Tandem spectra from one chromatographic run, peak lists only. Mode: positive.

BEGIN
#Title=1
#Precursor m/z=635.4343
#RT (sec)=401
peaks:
123.041=4
159.139=3
305.175=3
306.765=3
419.194=2
633.388=7
635.437=100
END

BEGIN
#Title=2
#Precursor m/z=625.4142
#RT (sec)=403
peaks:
393.972=3
413.977=2
455.988=3
475.998=3
477.989=5
540.007=13
541.011=3
558.018=4
622.029=100
623.032=23
END

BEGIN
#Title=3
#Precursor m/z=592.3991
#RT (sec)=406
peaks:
89.061=86
123.079=45
133.084=100
209.079=69
237.111=47
249.135=63
311.144=47
506.309=44
END

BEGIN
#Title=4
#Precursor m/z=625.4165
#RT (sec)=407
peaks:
393.972=3
413.977=2
455.987=2
475.993=3
477.991=4
540.006=15
541.006=3
558.016=4
622.029=100
623.031=25
END

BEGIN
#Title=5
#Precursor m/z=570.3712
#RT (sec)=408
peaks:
105.073=11
121.065=6
179.107=5
181.084=11
267.122=5
570.367=100
END

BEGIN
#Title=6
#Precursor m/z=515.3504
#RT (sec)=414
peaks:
89.064=44
103.074=45
123.044=100
159.145=45
165.052=44
181.082=47
237.112=62
END

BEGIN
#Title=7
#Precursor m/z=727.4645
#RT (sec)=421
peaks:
123.042=3
137.058=3
175.077=3
181.084=3
295.152=3
723.977=3
724.790=4
725.360=3
727.461=100
END

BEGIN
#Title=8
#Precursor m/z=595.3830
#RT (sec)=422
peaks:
133.088=1
181.086=2
293.171=1
309.132=2
323.251=1
593.043=2
595.382=100
END

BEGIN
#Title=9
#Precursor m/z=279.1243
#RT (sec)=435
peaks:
93.071=5
131.085=4
149.025=4
163.034=28
164.041=100
165.047=31
166.036=5
187.112=7
215.142=23
217.160=4
END

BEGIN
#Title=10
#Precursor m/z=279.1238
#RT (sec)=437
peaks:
95.088=6
107.088=5
132.069=4
149.026=6
155.085=4
163.034=21
164.040=100
165.047=29
215.144=16
223.097=5
END

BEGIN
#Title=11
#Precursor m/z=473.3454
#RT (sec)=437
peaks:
99.046=5
123.043=5
197.079=10
209.082=7
473.344=100
END

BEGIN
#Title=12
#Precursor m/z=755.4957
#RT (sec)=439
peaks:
123.042=11
137.059=12
237.118=6
239.127=7
368.166=6
385.190=7
752.519=9
753.421=9
755.488=100
END

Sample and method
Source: Diceros bicornis
MS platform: maXis
Preparation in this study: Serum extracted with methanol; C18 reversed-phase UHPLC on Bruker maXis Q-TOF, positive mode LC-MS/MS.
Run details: extract: methanol; treatment: undigested; material: serum
Title: SD Zoo - Rhino serum - 2020
MassIVE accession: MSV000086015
